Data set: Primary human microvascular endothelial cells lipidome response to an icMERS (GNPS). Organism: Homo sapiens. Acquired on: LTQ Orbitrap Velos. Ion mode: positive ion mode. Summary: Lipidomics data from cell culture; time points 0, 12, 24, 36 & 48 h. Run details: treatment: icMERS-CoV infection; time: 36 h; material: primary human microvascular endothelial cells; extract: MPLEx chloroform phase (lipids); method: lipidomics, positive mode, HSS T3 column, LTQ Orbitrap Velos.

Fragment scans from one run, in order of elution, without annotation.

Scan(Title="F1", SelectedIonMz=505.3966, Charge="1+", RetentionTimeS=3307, mz_array=np.array([487.5136,488.4981,449.4103,486.8039,469.4859,123.1431,459.5323,109.0864,445.4826,463.7054,435.5014,431.5261,477.5292,137.1714,183.0781,335.2901]), intensity_array=np.array([100.0,15.5,15.4,8.1,7.1,6.2,5.4,5.3,4.4,4.1,4.0,3.8,3.6,3.3,3.3,3.0]))

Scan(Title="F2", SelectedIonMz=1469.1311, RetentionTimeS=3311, mz_array=np.array([734.6617,735.5391,749.5745,748.5876,918.6614,917.6328,1409.9570,736.4174]), intensity_array=np.array([100.0,99.3,15.3,13.9,6.6,5.9,5.5,3.3]))

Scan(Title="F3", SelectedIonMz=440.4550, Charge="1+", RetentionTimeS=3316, mz_array=np.array([422.4686,384.2035,366.3734,383.1066]), intensity_array=np.array([100.0,21.1,7.3,3.3]))

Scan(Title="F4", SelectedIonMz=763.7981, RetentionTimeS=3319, mz_array=np.array([382.4027,184.0727,185.0762,186.0770]), intensity_array=np.array([100.0,97.5,29.5,19.6]))

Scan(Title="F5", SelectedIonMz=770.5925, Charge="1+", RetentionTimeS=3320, mz_array=np.array([184.0667,185.0627,727.5716,186.0734,629.6390]), intensity_array=np.array([100.0,27.4,21.1,9.7,7.8]))

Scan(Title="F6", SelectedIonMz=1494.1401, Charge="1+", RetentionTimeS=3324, mz_array=np.array([760.6972,761.6484,734.6779,735.6343,775.6792,749.6580,748.6664,774.6708,1436.1085,944.7306,918.6990,943.7100,917.7068]), intensity_array=np.array([100.0,95.9,94.9,89.2,15.2,13.9,13.9,13.8,9.5,6.3,5.4,5.2,5.1]))

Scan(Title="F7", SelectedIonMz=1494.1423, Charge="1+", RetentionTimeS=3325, mz_array=np.array([760.6392,734.6419,774.6466,748.6412,735.5381,943.6790,917.6958,1435.0985,761.6041]), intensity_array=np.array([100.0,88.1,13.8,13.7,5.9,5.6,5.0,4.8,4.5]))

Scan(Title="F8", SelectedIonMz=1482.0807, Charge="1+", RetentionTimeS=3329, mz_array=np.array([748.6859,736.6539,747.6641,735.6101,734.7313,746.7185,761.6078,749.6826,737.7664,766.9783,777.8267,1424.0648,750.6812,776.8381,720.5931,721.5886,717.5258,903.7767,931.7177,763.5435,767.6954,948.8687]), intensity_array=np.array([100.0,72.9,59.2,57.4,44.5,40.4,40.4,39.5,23.9,23.1,19.8,18.8,15.7,15.6,15.1,14.9,9.6,8.6,8.2,7.9,7.8,7.6]))

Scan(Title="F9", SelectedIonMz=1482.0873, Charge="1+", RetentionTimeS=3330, mz_array=np.array([747.6791,748.6490,735.6768,734.6486,736.6999,746.6758,761.6973,762.6287,720.6837,1423.2479,745.7146,721.7684,760.7302,718.9361,750.7404,719.6591,716.6888,749.7081,763.6324,766.6775,737.8163,764.7228]), intensity_array=np.array([100.0,96.1,95.2,90.8,61.3,47.2,41.0,36.0,30.0,19.2,17.8,15.4,15.3,15.0,14.2,12.7,11.6,10.8,10.1,9.8,7.8,7.0]))

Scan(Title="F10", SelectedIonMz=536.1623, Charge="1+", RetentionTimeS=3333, mz_array=np.array([281.0499,299.0605,415.0350,149.0442,147.0650,341.0163,344.9750,326.9645,221.0834,223.0627,359.0269,167.0546,239.0939]), intensity_array=np.array([100.0,62.7,47.9,44.7,15.7,15.1,13.8,13.4,13.4,10.3,9.9,4.8,4.0]))

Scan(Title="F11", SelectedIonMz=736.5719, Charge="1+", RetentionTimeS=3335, mz_array=np.array([184.0728,185.0763,186.0770]), intensity_array=np.array([100.0,24.8,10.1]))

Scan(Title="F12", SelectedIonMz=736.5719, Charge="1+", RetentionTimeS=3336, mz_array=np.array([184.0605,185.0407,186.0744]), intensity_array=np.array([100.0,28.1,10.8]))

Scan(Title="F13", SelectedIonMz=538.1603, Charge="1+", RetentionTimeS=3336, mz_array=np.array([283.0473,281.0500,417.0334,149.0442,301.0577,299.0603,282.0503,300.0608,147.0651,343.0142,151.0410,346.9727,328.9611,221.0835,416.0355,223.0653,415.0345,361.0247,150.0432,344.9745,341.0165,225.0577]), intensity_array=np.array([100.0,87.2,81.1,68.4,61.0,46.5,38.9,25.3,24.2,20.7,19.3,18.0,16.0,13.3,13.2,12.1,11.7,11.2,9.3,8.8,8.6,7.4]))

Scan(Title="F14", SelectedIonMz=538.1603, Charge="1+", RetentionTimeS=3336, mz_array=np.array([521.1561,505.1650,283.0627,281.0730,282.0690,521.7712,519.9976]), intensity_array=np.array([100.0,35.4,9.3,7.2,4.3,3.4,3.1]))

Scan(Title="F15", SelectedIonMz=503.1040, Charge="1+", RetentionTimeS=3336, mz_array=np.array([281.0500,149.0442,299.0606,415.0350,147.0650,344.9753,326.9641,221.0835,341.0165,359.0272,167.0549,239.0940,233.1155]), intensity_array=np.array([100.0,90.4,59.1,51.3,39.1,36.1,31.8,28.1,24.0,13.9,11.0,7.4,4.8]))

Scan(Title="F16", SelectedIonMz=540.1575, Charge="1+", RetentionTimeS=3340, mz_array=np.array([283.0472,419.0309,301.0577,149.0442,285.0444,284.0478,151.0409,281.0504,282.0505,303.0562,417.0323,147.0651,418.0327,300.0606,299.0598,302.0587,346.9725,223.0788,343.0129,345.0100,149.0616,348.9708]), intensity_array=np.array([100.0,71.1,66.2,54.0,38.5,38.3,35.5,29.2,27.6,23.7,20.6,20.1,20.0,18.2,16.9,16.7,14.3,14.2,14.2,13.8,12.3,12.2]))

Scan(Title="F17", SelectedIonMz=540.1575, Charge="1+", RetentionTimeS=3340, mz_array=np.array([523.0399,507.0982,283.0640,285.1053,523.8298,284.0638]), intensity_array=np.array([100.0,32.5,9.1,4.5,3.7,3.1]))

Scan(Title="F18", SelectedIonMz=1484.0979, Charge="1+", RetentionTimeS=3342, mz_array=np.array([718.7562,719.7004,767.8135,1118.3839,766.7750,769.7279,768.7013,766.0053,793.9000,934.7472,1127.4581,717.5889,858.5729,1123.3712,783.6954,748.7696,752.1191,693.6738,1012.9890,935.5143,842.8364,1467.8806]), intensity_array=np.array([100.0,89.3,68.3,62.5,56.3,41.5,36.2,34.7,32.6,29.0,22.7,20.0,19.3,18.3,16.7,14.5,12.5,12.5,11.5,11.5,11.3,10.9]))

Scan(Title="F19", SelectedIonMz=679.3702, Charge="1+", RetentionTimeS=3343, mz_array=np.array([323.3553,662.3832,322.0336,623.4153,661.6926,305.3180,660.5261,567.4332]), intensity_array=np.array([100.0,90.0,46.5,44.9,29.4,22.5,4.3,3.1]))

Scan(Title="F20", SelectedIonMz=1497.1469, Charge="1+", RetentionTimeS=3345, mz_array=np.array([184.0725,185.0760,124.9992,186.0767,98.9834]), intensity_array=np.array([100.0,16.9,13.4,6.2,4.7]))

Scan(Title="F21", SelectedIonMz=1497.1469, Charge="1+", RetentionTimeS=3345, mz_array=np.array([735.6536,761.7633,762.6638,736.5936,763.6934,734.6348,760.8021,737.7072,776.7826,775.7625,1438.1356,750.7560,919.7660,945.8622,749.8871,944.8163,748.7234,777.8152,918.7926,920.6650,751.7791,774.7039]), intensity_array=np.array([100.0,94.0,85.5,80.8,36.5,34.8,31.6,30.9,19.2,19.0,15.7,15.2,9.2,8.9,8.6,8.1,7.6,6.6,6.3,4.9,4.7,4.5]))

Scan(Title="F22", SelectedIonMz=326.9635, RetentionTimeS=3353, mz_array=np.array([326.9647,233.0356,153.0693,311.9397,251.0462,229.1005,215.0242,98.9837]), intensity_array=np.array([100.0,2.5,1.4,1.3,1.0,0.8,0.6,0.5]))

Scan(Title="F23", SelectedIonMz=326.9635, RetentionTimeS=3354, mz_array=np.array([251.0953,309.3068,175.0287,308.2927,253.2032,228.2732,176.9794]), intensity_array=np.array([100.0,41.6,24.8,15.8,11.4,8.9,8.3]))

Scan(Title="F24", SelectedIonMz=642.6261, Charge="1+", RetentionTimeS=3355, mz_array=np.array([335.3815,336.3880,625.5989]), intensity_array=np.array([100.0,80.3,47.0]))

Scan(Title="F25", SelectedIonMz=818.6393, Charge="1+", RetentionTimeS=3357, mz_array=np.array([184.0382,677.6078,633.6691,760.6487,759.6166,552.3906,758.6138,632.7028]), intensity_array=np.array([100.0,48.0,39.7,24.4,14.0,10.1,3.3,3.3]))

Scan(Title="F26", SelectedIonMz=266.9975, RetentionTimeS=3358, mz_array=np.array([266.2833,267.0158,266.0190,267.2866,267.2081]), intensity_array=np.array([100.0,26.9,24.3,23.4,0.6]))

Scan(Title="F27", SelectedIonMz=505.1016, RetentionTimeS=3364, mz_array=np.array([417.0339,149.0442,283.0470,281.0501,301.0573,147.0650,299.0612,343.0136,346.9726,151.0407,328.9619,300.0610,282.0506,445.2704,221.0833,150.0430,416.0379,223.0784,415.0340,361.0279,222.0817,360.0271]), intensity_array=np.array([100.0,90.0,62.7,51.7,43.6,36.9,35.6,26.2,25.3,24.6,22.4,17.7,17.0,16.0,15.9,12.7,9.9,9.8,9.7,9.7,7.6,7.3]))

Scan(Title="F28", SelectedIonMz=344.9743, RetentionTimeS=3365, mz_array=np.array([327.4062,326.3923,135.1799,191.2198,311.0330,317.2101,177.1790,201.2395,219.0970,123.1503,125.1481,227.1293,107.0689,228.1801,282.2368,231.2615,234.2039,328.3829,190.2092,253.2539,289.2129,149.1297]), intensity_array=np.array([100.0,41.1,31.1,29.9,21.4,21.0,20.8,20.0,18.5,14.2,12.6,12.1,10.5,9.1,9.1,7.7,7.3,7.2,6.9,6.7,6.6,5.4]))

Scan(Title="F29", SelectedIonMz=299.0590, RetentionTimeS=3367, mz_array=np.array([236.7821,177.1680,137.9384,90.0320]), intensity_array=np.array([100.0,92.2,89.0,78.0]))

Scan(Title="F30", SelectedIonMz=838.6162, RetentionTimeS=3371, mz_array=np.array([653.6036,184.0376,185.0363,186.0628]), intensity_array=np.array([100.0,70.4,18.3,6.7]))

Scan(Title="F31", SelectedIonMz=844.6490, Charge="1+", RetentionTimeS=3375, mz_array=np.array([659.6327,786.6760,184.1094,703.5995,785.6688,784.5693,826.7897,658.6736,657.6160]), intensity_array=np.array([100.0,28.2,13.4,10.6,9.1,6.5,4.8,4.3,3.1]))

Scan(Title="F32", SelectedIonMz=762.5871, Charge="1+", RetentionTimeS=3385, mz_array=np.array([184.0929,185.0775,186.0724]), intensity_array=np.array([100.0,29.3,10.5]))

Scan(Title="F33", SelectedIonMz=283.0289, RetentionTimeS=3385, mz_array=np.array([267.0162,266.0134,205.0045]), intensity_array=np.array([100.0,63.8,49.4]))

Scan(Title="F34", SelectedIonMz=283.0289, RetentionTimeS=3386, mz_array=np.array([265.2310,266.1856,167.2171,264.2939,133.1309,221.2558,267.1950,137.1621,212.1674,199.0678]), intensity_array=np.array([100.0,16.9,11.9,9.5,8.6,7.5,7.2,7.2,6.1,5.0]))

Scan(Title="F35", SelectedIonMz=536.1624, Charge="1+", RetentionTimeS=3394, mz_array=np.array([281.0500,299.0606,415.0352,149.0442,147.0651,341.0164,344.9752,221.0835,326.9647,223.0628,359.0274,167.0548,239.0942]), intensity_array=np.array([100.0,62.6,48.6,43.5,16.6,15.8,15.3,13.4,13.4,10.9,9.8,4.5,3.9]))

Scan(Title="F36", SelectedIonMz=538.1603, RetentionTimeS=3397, mz_array=np.array([417.0330,283.0471,281.0499,301.0578,149.0442,299.0604,282.0502,300.0602,505.1040,343.0139,147.0649,416.0355,151.0410,221.0833,415.0353,361.0241,223.0638,328.9620,346.9719,150.0430,341.0160,225.0589]), intensity_array=np.array([100.0,84.6,73.8,56.5,47.4,45.3,31.5,23.0,21.9,17.0,16.9,14.1,12.9,12.4,10.9,10.7,10.6,9.0,8.7,7.1,6.1,5.1]))

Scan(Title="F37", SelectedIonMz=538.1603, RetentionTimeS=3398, mz_array=np.array([521.0864,505.0891,283.0189,281.0200,282.0206]), intensity_array=np.array([100.0,37.2,10.2,7.7,3.4]))

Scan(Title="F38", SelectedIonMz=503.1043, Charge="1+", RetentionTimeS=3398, mz_array=np.array([264.2676,149.0443,281.0501,299.0607,376.3200,147.0651,265.2709,415.0350,344.9747,236.2001,326.9652,221.0836,341.0155,110.0596,359.0258,377.3224,167.0551]), intensity_array=np.array([100.0,49.3,44.8,30.6,23.9,22.4,20.3,18.7,17.4,16.3,15.9,11.4,10.7,9.7,7.8,6.6,4.6]))

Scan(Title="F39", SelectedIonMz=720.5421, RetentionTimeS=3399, mz_array=np.array([579.5756,578.7819,577.6551,184.0820]), intensity_array=np.array([100.0,21.1,10.4,4.9]))

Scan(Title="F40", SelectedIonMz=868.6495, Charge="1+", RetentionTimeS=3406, mz_array=np.array([683.6793,810.7019,851.8221,369.3970,309.3538,850.8904,307.2994,504.4502,311.3246,808.6987,809.6506,427.5095]), intensity_array=np.array([100.0,33.3,21.9,15.7,9.6,8.8,8.4,8.3,5.9,5.6,4.9,4.2]))

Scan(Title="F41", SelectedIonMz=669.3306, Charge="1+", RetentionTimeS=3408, mz_array=np.array([652.2303,295.2786,340.0299,277.2937,650.5864]), intensity_array=np.array([100.0,68.2,21.7,7.5,4.5]))

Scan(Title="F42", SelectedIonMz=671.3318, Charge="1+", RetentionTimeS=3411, mz_array=np.array([654.2551,295.2996,297.2569,296.3087,653.1630,342.0528,339.9737,341.0137,652.0254]), intensity_array=np.array([100.0,37.4,21.7,13.5,11.1,8.9,7.3,5.7,4.2]))

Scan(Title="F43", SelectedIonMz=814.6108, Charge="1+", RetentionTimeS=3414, mz_array=np.array([184.0686,629.6077,185.0395,771.5377,673.6559,186.0737]), intensity_array=np.array([100.0,36.4,26.0,16.9,12.8,11.4]))

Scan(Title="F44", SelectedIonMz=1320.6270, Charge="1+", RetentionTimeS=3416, mz_array=np.array([810.7811,811.7609,1117.0465,630.7047,1117.7893,629.7895,612.7729,1303.0764,628.7569,793.8889,954.9066,901.8975,941.8299,610.8451,884.8126,1277.8177,1284.1278,1204.0291,1136.9763,611.6965,662.4445,955.9001]), intensity_array=np.array([100.0,99.1,88.5,80.2,63.8,54.3,50.2,45.8,42.9,34.6,31.2,29.2,28.1,28.0,27.1,26.8,23.2,22.4,21.5,20.3,19.5,18.6]))

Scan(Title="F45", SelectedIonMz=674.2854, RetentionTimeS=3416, mz_array=np.array([656.6439,364.2993,655.6711,657.4750,311.3407,295.2827,618.6396,392.4206,616.6237,617.6776,628.8461,297.3634,614.9231,637.8296,323.2865,638.7130,281.2055,557.7032,515.5778,485.4581,342.0646,339.3687]), intensity_array=np.array([100.0,63.7,45.3,38.8,13.7,9.8,9.2,7.2,6.9,5.9,5.8,5.7,4.9,4.6,4.4,4.4,4.3,4.1,4.0,4.0,3.9,3.7]))

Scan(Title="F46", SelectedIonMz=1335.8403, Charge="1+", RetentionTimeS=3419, mz_array=np.array([1317.9539,812.7610,1114.8007,810.6138,811.7453,628.6403,1318.7582,786.8029,796.8195,1133.0715,849.8627,770.7624,1174.0667,969.6204,635.3410,1310.2067,1014.6846,1257.1333,834.8007,952.9433,690.1901,1173.2349]), intensity_array=np.array([100.0,81.7,58.8,55.7,55.3,43.9,40.3,37.9,30.8,28.4,27.2,26.7,23.9,23.5,19.0,18.7,18.3,17.8,14.8,14.7,12.6,12.3]))

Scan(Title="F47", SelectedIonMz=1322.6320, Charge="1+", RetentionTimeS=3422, mz_array=np.array([812.8201,813.7230,1304.9501,811.7397,766.7042,1243.4919,1234.9028,810.7792,1117.9431,629.6050,366.2337,1210.3528,856.6733,828.4869,1040.3579,330.9183,770.7103,465.9891,1286.7892,553.8098,1305.9860,1066.9858]), intensity_array=np.array([100.0,61.6,49.1,41.1,38.2,30.3,30.2,27.1,24.4,21.9,19.3,18.7,18.2,18.1,17.6,16.5,16.2,16.2,15.2,13.9,13.7,13.1]))

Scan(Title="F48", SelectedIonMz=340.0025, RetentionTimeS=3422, mz_array=np.array([130.9909,276.0415,340.0034,196.9825,230.0196,91.0079,218.9837,105.0237,121.0187,104.0158,248.0112,107.0533]), intensity_array=np.array([100.0,60.8,46.9,11.7,8.7,8.6,7.6,6.9,6.4,3.6,3.4,3.3]))

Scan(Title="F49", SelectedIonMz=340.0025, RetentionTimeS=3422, mz_array=np.array([276.0154,322.3412,323.4033,263.0309,219.0865,104.0909,283.3221,131.0172,321.3435,111.1129,241.2292,168.9115,298.3028]), intensity_array=np.array([100.0,21.2,19.8,17.3,16.3,15.0,9.1,7.4,6.9,4.7,3.7,3.6,3.3]))

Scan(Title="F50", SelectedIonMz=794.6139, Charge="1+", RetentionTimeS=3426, mz_array=np.array([653.6136,184.1464,654.4089,778.3016]), intensity_array=np.array([100.0,36.5,18.9,5.1]))

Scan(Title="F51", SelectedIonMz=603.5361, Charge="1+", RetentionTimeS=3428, mz_array=np.array([265.2557,585.6489,321.3100,247.2305,529.5540,135.1220,547.6206,149.1435,151.1253,584.6593,163.1495,265.8768]), intensity_array=np.array([100.0,30.9,28.4,20.1,18.2,8.0,6.4,5.7,4.9,4.5,4.2,3.0]))

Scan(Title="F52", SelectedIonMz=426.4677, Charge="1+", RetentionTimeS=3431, mz_array=np.array([356.4124,338.3920,408.4680,409.3674,357.4271,370.4310]), intensity_array=np.array([100.0,43.0,26.6,13.2,9.9,9.9]))

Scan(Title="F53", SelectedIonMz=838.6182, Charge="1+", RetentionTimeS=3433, mz_array=np.array([184.0287,653.5815,185.0333,186.0927]), intensity_array=np.array([100.0,31.6,24.9,7.7]))

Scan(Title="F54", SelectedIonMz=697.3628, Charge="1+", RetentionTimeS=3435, mz_array=np.array([679.7560,680.4265,679.1477,283.2816,641.6171,323.3666,284.3312,573.6417,599.5121,340.0545,662.6647,311.3370,452.4233,639.7251,227.1095,640.5892,305.2223,636.6481,661.6331,249.2145,653.7621,651.6661]), intensity_array=np.array([100.0,91.8,76.3,62.0,59.1,49.6,39.4,31.4,29.1,27.9,17.4,16.1,12.5,12.2,10.7,10.6,10.5,9.7,9.4,9.0,8.9,8.8]))

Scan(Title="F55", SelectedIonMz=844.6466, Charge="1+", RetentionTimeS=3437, mz_array=np.array([309.2774,281.2462,184.0726,659.5935,124.9992]), intensity_array=np.array([100.0,98.2,98.1,9.6,4.5]))

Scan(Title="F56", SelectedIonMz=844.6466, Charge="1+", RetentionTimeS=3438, mz_array=np.array([659.5939,309.2718,281.2434,786.7736,703.5781,184.1281,826.7619,785.6834]), intensity_array=np.array([100.0,29.7,22.4,9.8,9.2,4.8,3.5,3.3]))

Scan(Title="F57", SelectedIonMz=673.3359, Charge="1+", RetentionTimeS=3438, mz_array=np.array([656.4380,655.7402,297.3643,296.3273,654.8008,342.0759,637.7949,342.9988,344.1555,299.2633,298.3618,617.5567]), intensity_array=np.array([100.0,65.6,39.3,18.7,15.4,8.8,8.8,8.4,5.4,4.6,4.1,3.6]))

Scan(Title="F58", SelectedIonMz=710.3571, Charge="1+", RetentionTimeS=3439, mz_array=np.array([654.5583,692.6596,283.3504,297.3569,653.5351,693.6686,691.8068,266.2957,667.7029,267.2238,530.5767,675.7418,652.4709,647.6724,454.2939,666.6583,587.6856,268.2621,674.9794,583.6833,657.7598,608.6824]), intensity_array=np.array([100.0,96.5,84.5,68.4,51.2,48.8,45.3,26.9,23.4,20.8,16.3,16.1,15.9,15.7,15.6,14.0,13.3,12.1,11.7,11.4,11.4,11.2]))

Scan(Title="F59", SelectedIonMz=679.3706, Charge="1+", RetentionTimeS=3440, mz_array=np.array([662.2438,322.0145,323.2980,623.3892,305.2666,661.0726,567.3138]), intensity_array=np.array([100.0,62.7,46.6,21.5,10.7,10.0,4.4]))

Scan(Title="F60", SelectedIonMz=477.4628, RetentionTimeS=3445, mz_array=np.array([477.4601,137.1320,459.4542,183.1373,123.1163,109.1006,95.0849,111.1163,151.1476,97.1006,165.1632,179.1788,165.1266,141.0905,207.1734,125.1320,113.0591,225.1839,155.1062,197.1531,249.2204,267.2310]), intensity_array=np.array([100.0,87.0,75.9,71.1,70.5,67.4,47.1,43.2,41.3,40.5,32.7,29.2,23.5,23.1,20.5,19.8,19.8,19.7,19.4,19.3,18.7,18.4]))
